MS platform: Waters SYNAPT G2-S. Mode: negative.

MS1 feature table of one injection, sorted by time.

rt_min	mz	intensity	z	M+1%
0.77	163.062	1.6e3	-	-
0.77	106.981	1.1e3	-	-
0.77	254.035	1.1e3	-	-
0.85	131.035	2.4e3	-	-
0.85	146.046	1.9e3	-	-
0.85	355.087	1.4e3	-	-
0.85	213.003	1.3e3	-	-
0.85	163.025	1.0e3	-	-
0.85	211.001	7.3e2	-	-
0.85	311.038	6.8e2	-	-
0.85	218.067	6.8e2	-	-
0.85	245.030	6.6e2	-	-
0.91	481.069	2.2e3	-	-
0.91	222.044	1.6e3	-	-
0.91	470.094	1.4e3	-	-
0.91	231.099	9.2e2	-	-
0.91	221.067	8.9e2	-	-
0.91	369.068	8.9e2	-	-
0.99	238.039	2.4e3	-	-
0.99	310.970	2.1e3	-	-
0.99	133.051	2.0e3	-	-
0.99	457.941	1.8e3	-	-
0.99	138.020	1.8e3	-	-
0.99	199.942	1.6e3	-	-
0.99	388.039	1.4e3	-	-
0.99	207.015	1.3e3	-	-
0.99	103.040	1.1e3	-	-
0.99	100.040	7.3e2	-	-
1.05	440.085	2.2e3	-	-
1.05	295.104	2.0e3	-	-
1.05	512.068	1.7e3	-	-
1.05	199.025	1.6e3	-	-
1.05	128.072	1.5e3	-	-
1.05	397.029	1.0e3	-	-
1.05	219.050	6.5e2	-	-
1.11	200.057	2.0e3	-	-
1.11	325.018	1.8e3	-	-
1.11	317.050	1.4e3	-	-
1.11	417.949	1.4e3	-	-
1.11	151.040	1.2e3	-	-
